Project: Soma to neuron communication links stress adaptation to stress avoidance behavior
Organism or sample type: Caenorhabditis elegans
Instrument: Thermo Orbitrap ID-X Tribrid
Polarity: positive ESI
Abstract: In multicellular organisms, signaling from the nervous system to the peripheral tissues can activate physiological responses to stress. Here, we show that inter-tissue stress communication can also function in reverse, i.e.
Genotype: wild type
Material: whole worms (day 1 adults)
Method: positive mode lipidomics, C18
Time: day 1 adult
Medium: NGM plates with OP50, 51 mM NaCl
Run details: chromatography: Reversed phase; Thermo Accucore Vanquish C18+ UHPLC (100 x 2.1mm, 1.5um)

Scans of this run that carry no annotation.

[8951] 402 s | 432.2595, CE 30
66.0155:29 67.0473:28 88.1122:100 96.9294:33 101.8541:30 121.8745:28 301.9371:26 341.1793:32 381.0521:29

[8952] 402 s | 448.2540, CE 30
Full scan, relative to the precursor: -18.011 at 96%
88.1119:100 131.9021:27 139.8644:31 141.9590:29 253.0174:27

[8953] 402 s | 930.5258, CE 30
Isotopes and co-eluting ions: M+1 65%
146.9818:30 184.0732:24 370.9072:9 665.4534:100 666.4509:9 789.4476:34 848.5243:15

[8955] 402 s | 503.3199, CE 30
55.7270:81 55.8751:79 60.2665:77 125.3076:89 182.5536:100

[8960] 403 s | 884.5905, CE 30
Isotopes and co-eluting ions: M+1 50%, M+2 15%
184.0731:100 826.5345:3

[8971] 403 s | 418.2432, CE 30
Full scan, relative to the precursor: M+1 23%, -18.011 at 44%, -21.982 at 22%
88.1123:100 122.8574:60 148.0108:68 257.8583:58 277.1103:59 324.8554:57

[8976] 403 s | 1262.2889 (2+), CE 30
254.2635:13 335.8578:15 504.3784:15 560.6221:14 665.4536:100 666.4667:65 789.4478:35 790.4579:26 848.5253:55 849.5226:28 1485.3245:17

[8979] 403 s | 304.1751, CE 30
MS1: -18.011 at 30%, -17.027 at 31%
51.5963:80 65.3156:90 70.7732:86 83.5314:100 114.1245:78 114.9180:80

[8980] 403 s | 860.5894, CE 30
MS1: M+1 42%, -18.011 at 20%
116.1036:2 163.8903:3 184.0731:100 287.7155:3 427.0840:2 802.5373:4

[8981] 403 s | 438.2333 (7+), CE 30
239.1491:100 431.7953:38 591.2125:37 799.0812:35 862.3790:32 966.3018:38 1107.4436:37 2231.8396:36

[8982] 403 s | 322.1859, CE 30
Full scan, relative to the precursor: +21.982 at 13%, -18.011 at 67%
74.1115:89 86.5298:98 89.5058:84 135.6534:100 248.4740:92

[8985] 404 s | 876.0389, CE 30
113.1166:35 123.1166:48 141.9776:25 144.8736:30 166.1601:62 184.0740:61 216.1244:50 285.1837:32 298.2019:62 344.2125:30 428.8675:31 611.7308:31 782.4801:33 857.5524:100 858.0500:64 858.5673:42

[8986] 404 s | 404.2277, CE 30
50.0759:45 88.1119:100 180.0477:42 307.3327:44

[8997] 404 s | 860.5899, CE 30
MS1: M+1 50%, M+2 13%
184.0732:100 185.0770:12 231.1949:4 342.8983:4 750.5408:4

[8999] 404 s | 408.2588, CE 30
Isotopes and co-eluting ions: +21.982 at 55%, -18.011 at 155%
52.5585:84 60.3662:69 79.8149:70 81.2995:80 195.1224:100 275.8804:74 345.4272:77

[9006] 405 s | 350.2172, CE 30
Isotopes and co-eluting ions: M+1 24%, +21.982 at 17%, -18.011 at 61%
50.5567:97 93.9232:82 167.6191:80 226.4534:90 258.9501:100 337.2693:90

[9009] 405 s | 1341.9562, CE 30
184.0721:100 204.0975:24 394.3556:21

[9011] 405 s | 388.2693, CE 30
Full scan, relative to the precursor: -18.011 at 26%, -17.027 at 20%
55.1326:27 72.0316:28 74.3511:26 74.3571:31 88.1122:100 159.2390:27

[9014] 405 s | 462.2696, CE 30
51.1108:47 62.4322:53 71.8756:43 88.1122:100 110.3790:47 160.0703:57

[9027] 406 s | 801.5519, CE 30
86.0963:4 184.0734:100 219.1742:24

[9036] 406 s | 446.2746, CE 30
88.1123:100 102.1275:41 117.9352:39 155.8887:31 172.0230:31 299.3451:33 317.8826:34

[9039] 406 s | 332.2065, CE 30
50.1718:76 60.8368:84 88.1124:88 147.0368:78 169.0866:100

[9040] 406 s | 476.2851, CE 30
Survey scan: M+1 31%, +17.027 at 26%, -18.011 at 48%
52.9167:88 99.0441:100 121.0697:70 294.0220:71

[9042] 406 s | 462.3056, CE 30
59.0604:99 88.1121:100 153.0272:68 214.0446:65

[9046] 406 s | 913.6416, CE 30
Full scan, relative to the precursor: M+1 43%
96.6447:75 134.4227:73 184.0737:100

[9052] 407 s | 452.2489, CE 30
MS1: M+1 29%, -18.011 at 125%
89.0596:100 97.0646:67 134.8344:67 155.0348:74

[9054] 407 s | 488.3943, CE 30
63.9792:47 88.1120:100 99.0441:62 260.0692:52 474.5241:46

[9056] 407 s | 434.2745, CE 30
88.1120:100 99.0435:61 181.8501:49 362.0908:51

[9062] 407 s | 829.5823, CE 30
124.9994:3 184.0732:100 185.0765:28 186.0778:15 219.1730:2

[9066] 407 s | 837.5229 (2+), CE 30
184.0730:100 185.0765:7 202.0440:4 270.3535:4 468.1141:4 653.4549:11 654.4567:47 665.4526:8 666.4585:6 778.4493:14 951.9174:4

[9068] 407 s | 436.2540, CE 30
139.8720:20 149.0234:100 167.0340:26 361.3395:20

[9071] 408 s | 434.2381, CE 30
67.9488:39 74.0966:58 88.1119:100 190.8230:50 325.0118:45

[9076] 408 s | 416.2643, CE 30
50.4567:53 59.2423:49 88.1122:100 375.8707:47 383.3907:49

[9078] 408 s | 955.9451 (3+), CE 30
202.1076:15 216.1228:28 217.1256:5 284.1854:8 285.1824:8 298.2013:4 367.2621:5 385.2749:5 446.6419:4 467.3377:5 485.2892:5 553.9981:4 567.3672:5 568.3637:6 816.5164:6 817.1960:7 955.9486:100 1051.6443:5 2034.5914:5

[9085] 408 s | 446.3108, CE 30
75.7126:40 88.1125:100 99.7502:43 99.7996:44 124.5752:39 125.3319:49 168.2829:48

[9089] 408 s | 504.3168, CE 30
54.1231:81 60.9021:77 71.7026:83 88.1119:100 182.5821:90

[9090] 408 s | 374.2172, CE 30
69.7605:92 140.8331:93 313.0167:100

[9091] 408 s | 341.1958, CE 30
59.0044:73 68.2091:83 79.3506:74 148.5764:88 169.0865:100 194.3469:81 207.9684:83 225.5972:79

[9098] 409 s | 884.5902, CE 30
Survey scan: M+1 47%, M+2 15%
184.0525:5 184.0731:100 215.2224:2 462.7589:3 524.3146:3 627.9675:2

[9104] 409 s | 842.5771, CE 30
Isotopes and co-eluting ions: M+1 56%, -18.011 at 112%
120.1264:4 184.0732:100 244.9401:4 359.6874:4 659.4661:15 662.1033:5 728.8365:5 783.4484:8
